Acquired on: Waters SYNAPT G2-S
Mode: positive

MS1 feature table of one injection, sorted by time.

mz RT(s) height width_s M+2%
316.212 323 3.2e2 28 -
174.127 323 2.8e2 44 -
175.075 327 1.5e3 28 -
116.976 327 5.4e2 40 -
279.160 327 3.2e2 33 -
401.177 332 1.4e3 28 -
245.078 332 1.2e3 16 -
173.079 335 8.5e2 48 -
116.951 335 4.4e2 35 -
345.189 339 1.3e3 25 -
117.935 339 6.3e2 56 -
269.136 343 1.6e3 23 -
191.106 347 1.6e3 40 -
163.112 347 8.7e2 45 -
451.192 347 8.7e2 40 -
185.116 347 7.4e2 40 -
425.143 347 6.3e2 33 -
199.148 352 1.1e3 29 -
247.168 352 8.6e2 23 -
128.062 355 1.6e3 42 -
185.132 355 1.5e3 17 -
209.116 355 1.4e3 32 -
141.070 355 1.3e3 29 -
236.168 355 1.1e3 29 -
143.086 355 1.0e3 29 -
217.158 355 1.0e3 33 -
157.101 355 8.1e2 33 -
233.079 355 5.5e2 20 -
427.156 360 1.2e3 29 -
273.167 360 5.3e2 32 -
219.174 364 1.0e3 33 -
175.148 364 8.2e2 45 -
141.983 364 5.3e2 99 -
135.081 367 1.5e3 24 -
203.180 367 9.8e2 33 -
315.228 372 1.3e3 20 -
247.169 389 1.5e3 46 -
147.080 389 1.4e3 26 -
239.163 393 1.5e3 63 -
149.132 401 1.6e3 65 -
221.154 401 1.5e3 29 -
453.207 401 1.0e3 25 -
144.991 410 1.3e3 22 -
365.194 410 9.2e2 25 -
115.055 410 8.4e2 25 -
265.179 413 1.3e3 36 -
391.208 413 1.1e3 24 -
179.143 413 1.0e3 32 -
137.132 413 8.0e2 29 -
309.204 418 1.6e3 29 -
251.163 422 1.4e3 24 -
301.215 425 1.1e3 29 -
289.177 430 1.2e3 21 -
135.081 430 9.9e2 21 -
301.075 433 1.6e3 17 -
125.986 433 6.6e2 33 -
207.110 438 5.2e2 56 -
143.959 438 4.1e2 84 -
235.168 442 6.2e2 36 -
166.084 442 4.7e2 23 -
213.110 446 3.5e2 61 -
275.161 450 5.1e2 44 -
537.301 453 1.2e3 12 -
239.086 453 3.4e2 40 -
277.178 458 5.4e2 36 -
491.260 462 8.0e2 31 -
171.120 462 2.9e2 20 -
263.160 462 2.7e2 24 -
385.177 462 1.8e2 44 -
293.173 466 7.0e2 28 -
117.960 470 7.0e2 129 -
282.219 470 4.5e2 44 -
272.294 474 1.1e3 12 -
235.206 474 5.5e2 56 -
186.186 474 4.7e2 28 -
305.209 474 2.7e2 24 -
333.204 474 2.4e2 16 -
132.055 478 3.4e2 56 -
100.510 481 5.6e2 121 -
171.100 481 4.7e2 12 -
259.166 481 4.6e2 33 -
152.021 481 3.5e2 31 -
268.299 486 3.0e2 28 -
375.214 489 1.5e3 16 -
137.965 489 2.4e2 24 -
126.960 494 5.4e2 88 -
149.023 494 4.9e2 12 -
311.129 494 3.8e2 36 -
146.981 494 3.3e2 20 -
273.094 494 3.1e2 61 -
233.079 494 3.0e2 39 -
282.220 498 4.9e2 39 -
101.964 498 3.3e2 39 -
436.344 502 5.6e2 44 -
319.224 502 5.3e2 48 -
158.096 502 2.9e2 48 -
429.239 506 3.5e2 76 -
116.972 506 2.0e2 24 -
466.294 509 8.7e2 20 -
162.103 509 2.0e2 24 -
124.965 514 1.4e3 132 -
279.193 522 8.5e2 28 -
277.213 526 1.1e3 20 -
177.112 526 6.0e2 28 -
165.991 526 6.0e2 93 -
133.086 530 4.9e2 20 -
561.397 534 7.1e2 15 -
327.250 537 1.5e3 12 -
712.429 537 8.1e2 28 -
291.230 542 1.4e3 20 -
376.254 542 1.4e3 17 -
363.250 546 1.4e3 17 -
550.431 546 1.4e3 28 -
492.297 546 1.0e3 17 -
531.382 554 1.5e3 23 -
575.410 554 1.1e3 23 -
402.359 554 6.3e2 57 -
591.385 554 5.5e2 23 -
663.462 554 5.2e2 25 -
181.073 554 3.8e2 28 -
164.930 554 3.8e2 53 -
517.371 559 1.5e3 17 -
305.245 559 1.1e3 20 -
151.097 559 7.5e2 17 -
195.123 559 6.5e2 32 -
367.243 559 6.4e2 20 -
156.042 559 6.3e2 93 -
377.325 559 4.8e2 32 -
136.048 562 6.8e2 68 -
622.471 562 6.1e2 28 -
449.197 562 4.5e2 124 -
362.762 562 3.4e2 56 -
160.097 562 3.3e2 52 -
284.816 562 3.2e2 28 -
339.156 562 2.2e2 33 -
375.212 566 8.6e2 45 -
289.154 566 5.7e2 61 -
319.261 566 4.7e2 23 -
128.954 566 4.4e2 25 -
664.517 566 4.4e2 23 -
187.126 571 1.4e3 127 -
199.181 571 1.2e3 229 -
427.245 571 1.1e3 16 -
326.378 571 5.8e2 219 -
398.241 571 5.0e2 50 -
138.056 571 4.4e2 68 -
325.273 571 4.3e2 20 -
303.103 571 3.9e2 64 -
236.998 571 3.1e2 40 -
308.208 571 3.1e2 89 -
365.105 571 3.1e2 40 -
143.959 571 3.0e2 43 -
399.246 571 2.3e2 40 -
339.250 574 1.1e3 20 -
216.837 574 9.6e2 68 -
241.179 574 6.2e2 20 -
268.850 574 5.5e2 124 -
245.136 574 4.3e2 210 -
404.824 574 3.5e2 60 -
171.120 574 2.8e2 36 -
200.863 579 1.6e3 79 -
413.288 579 8.8e2 32 -
220.112 579 5.8e2 168 -
136.021 579 5.1e2 25 -
515.354 579 4.7e2 23 -
343.132 579 4.2e2 36 -
258.821 579 3.6e2 64 -
193.133 579 3.5e2 61 -
134.071 579 3.3e2 28 -
381.261 579 2.1e2 23 -
271.116 579 1.9e2 36 -
249.047 579 1.9e2 49 -
252.876 582 8.3e2 76 -
182.058 582 6.6e2 84 -
336.837 582 6.4e2 40 -
595.346 582 6.3e2 25 -
152.118 582 6.2e2 51 -
427.301 582 6.1e2 20 -
152.022 582 6.0e2 84 -
402.355 582 5.8e2 61 -
133.076 582 4.3e2 112 -
293.174 582 3.9e2 60 -
232.810 582 3.8e2 71 -
201.108 582 3.5e2 21 -
240.004 582 3.1e2 215 -
114.092 582 3.0e2 143 -
347.132 582 2.8e2 56 -
725.557 582 2.4e2 23 -
144.928 582 2.3e2 51 -
818.771 582 1.8e2 36 -
179.064 587 1.3e3 244 -
320.864 587 7.5e2 44 -
224.029 587 6.4e2 88 -
258.279 587 6.1e2 195 -
174.082 587 5.8e2 163 -
353.265 587 4.8e2 20 -
383.277 587 4.8e2 33 -
352.810 587 4.2e2 84 -
691.495 587 4.1e2 32 -
162.113 587 3.3e2 96 -
190.134 587 2.9e2 151 -
338.108 587 2.7e2 20 -
114.066 590 1.5e3 149 -
166.084 590 1.4e3 151 -
375.214 590 1.4e3 187 -
189.052 590 3.2e2 203 -
229.156 590 3.1e2 60 -
488.784 590 3.1e2 44 -
207.124 590 2.9e2 43 -
608.788 590 2.7e2 84 -
214.114 590 2.6e2 44 -
326.886 590 2.6e2 40 -
465.171 590 2.4e2 61 -
207.110 594 6.5e2 164 -
259.116 594 4.7e2 64 -
141.066 594 4.6e2 69 -
472.811 594 3.8e2 33 -
204.124 594 3.6e2 60 -
178.098 594 2.6e2 36 -
194.118 599 9.4e2 72 -
332.331 599 8.6e2 84 -
331.209 599 7.8e2 115 -
150.103 599 6.5e2 53 -
216.128 599 5.2e2 112 -
167.080 599 4.1e2 144 -
284.824 599 3.5e2 51 -
524.823 599 3.2e2 36 -
191.130 599 3.2e2 203 -
192.113 599 3.1e2 99 -
802.790 599 2.6e2 51 -
360.243 602 9.6e2 156 -
236.167 602 8.8e2 117 -
405.172 602 7.4e2 96 -
250.179 602 7.3e2 24 -
176.118 602 7.0e2 41 -
421.230 602 6.9e2 31 -
350.261 602 6.0e2 20 -
293.170 602 5.8e2 35 -
175.132 602 5.1e2 104 -
251.127 602 4.1e2 40 -
307.187 602 3.7e2 64 -
135.092 602 3.6e2 61 -
309.203 602 3.2e2 67 -
179.118 602 3.1e2 25 -
150.091 602 2.7e2 44 -
134.097 602 2.6e2 123 -
122.072 602 2.3e2 28 -
176.082 602 2.3e2 28 -
171.100 607 1.2e3 155 -
284.295 607 8.2e2 28 -
104.071 607 5.0e2 76 -
139.087 607 4.7e2 223 -
259.151 607 3.6e2 52 -
708.805 607 3.4e2 48 -
155.119 607 2.7e2 64 -
272.151 607 2.6e2 67 -
770.846 607 2.6e2 36 -
164.106 607 2.3e2 40 -
488.871 607 2.2e2 36 -
305.156 610 5.8e2 81 -
333.093 610 4.3e2 36 -
333.334 610 2.8e2 69 -
149.071 610 2.6e2 44 -
127.087 610 2.4e2 44 -
556.772 610 2.0e2 59 -
471.364 615 1.5e3 16 -
427.338 615 1.4e3 15 -
421.147 615 4.2e2 80 -
304.300 615 4.2e2 84 -
504.847 615 3.9e2 56 -
178.123 615 3.7e2 96 -
244.925 615 3.6e2 24 -
313.163 615 3.5e2 52 -
666.816 615 3.2e2 76 -
100.076 615 3.0e2 84 -
291.157 615 2.8e2 76 -
180.102 615 2.6e2 56 -
201.863 615 2.2e2 44 -
818.664 615 2.1e2 31 -
624.759 615 1.9e2 48 -
245.099 618 9.9e2 136 -
147.092 618 3.1e2 220 -
329.192 618 2.9e2 59 -
289.068 618 2.7e2 39 -
838.831 618 2.6e2 23 -
171.064 618 2.3e2 31 -
165.138 618 2.2e2 76 -
138.103 622 8.5e2 87 -
166.134 622 2.7e2 88 -
377.176 622 2.7e2 36 -
666.825 622 2.6e2 20 -
259.155 622 2.1e2 35 -
367.152 627 1.0e3 16 -
566.886 627 6.1e2 49 -
402.356 627 5.5e2 64 -
285.130 627 5.1e2 56 -
361.146 630 9.9e2 251 -
624.844 630 2.3e2 39 -
302.163 630 1.9e2 44 -
199.094 635 2.9e2 64 -
160.099 635 2.5e2 20 -
221.115 635 2.1e2 69 -
397.327 638 6.8e2 33 -
734.806 638 5.0e2 28 -
130.159 638 2.7e2 35 -
163.123 638 2.5e2 75 -
165.048 638 2.4e2 147 -
249.183 638 2.2e2 33 -
126.065 638 2.1e2 28 -
182.128 638 1.9e2 28 -
273.094 643 1.4e3 235 -
125.108 643 1.2e3 238 -
230.248 643 1.1e3 156 -
761.567 643 5.5e2 39 -
350.254 643 5.4e2 52 -
301.140 643 5.4e2 56 -
289.156 643 4.4e2 151 -
277.105 643 4.3e2 215 -
151.087 643 3.7e2 126 -
168.113 643 3.7e2 223 -
229.105 643 3.6e2 95 -
373.219 643 3.5e2 115 -
172.111 643 3.2e2 95 -
250.178 643 3.1e2 75 -
273.132 643 3.0e2 84 -
329.156 643 2.8e2 28 -
141.066 643 2.6e2 23 -
261.110 646 1.4e3 95 -
201.073 646 1.1e3 235 -
315.178 646 9.2e2 128 -
301.162 646 8.3e2 123 -
213.146 646 8.0e2 67 -
185.115 646 6.8e2 16 -
430.386 646 5.7e2 52 -
157.083 646 3.6e2 23 -
220.108 646 3.2e2 48 -
264.846 646 2.8e2 31 -
611.181 646 2.5e2 51 -
182.191 646 1.8e2 36 -
357.147 650 1.0e3 35 -
338.340 650 9.5e2 12 -
271.152 650 8.4e2 167 -
598.834 650 7.4e2 79 -
274.169 650 6.8e2 31 -
354.282 650 6.0e2 33 -
125.071 650 5.9e2 123 -
285.203 650 5.6e2 230 -
289.125 650 4.4e2 235 -
634.874 650 4.3e2 63 -
320.866 650 4.0e2 35 -
190.109 650 3.7e2 219 -
489.194 650 3.2e2 123 -
343.172 650 3.0e2 80 -
124.923 650 2.7e2 77 -
178.120 650 2.7e2 28 -
209.140 650 2.7e2 20 -
120.081 650 2.6e2 76 -
572.831 650 2.5e2 107 -
181.116 650 2.2e2 64 -
258.139 650 1.9e2 52 -
183.094 650 1.8e2 33 -
121.076 654 3.1e2 44 -
745.588 654 2.4e2 31 -
299.148 654 1.7e2 28 -
582.402 658 1.2e3 16 -
271.188 658 8.8e2 123 -
580.424 658 7.9e2 12 -
373.120 658 5.7e2 28 -
294.938 658 4.3e2 107 -
326.884 658 4.1e2 56 -
148.112 658 4.1e2 123 -
770.849 658 2.6e2 64 -
682.791 658 2.3e2 33 -
262.180 658 1.9e2 41 -
256.262 658 1.6e2 36 -
446.887 662 1.6e3 139 -
213.110 662 1.3e3 243 -
243.120 662 9.3e2 132 -
582.861 662 8.7e2 90 -
137.108 662 7.6e2 175 -
514.874 662 6.6e2 108 -
167.118 662 4.4e2 143 -
154.098 662 4.2e2 115 -
329.229 662 4.1e2 52 -
504.845 662 3.9e2 20 -
124.075 662 3.3e2 92 -
614.813 662 3.2e2 44 -
175.098 662 3.1e2 36 -
257.099 662 2.9e2 123 -
287.146 662 2.8e2 80 -
251.046 662 2.7e2 39 -
368.424 662 2.4e2 64 -
803.651 662 2.2e2 52 -
152.107 662 2.2e2 28 -
257.136 666 1.4e3 155 -
274.173 666 5.5e2 31 -
229.069 666 5.4e2 59 -
355.152 666 5.0e2 20 -
149.083 666 4.3e2 162 -
193.132 666 4.2e2 95 -
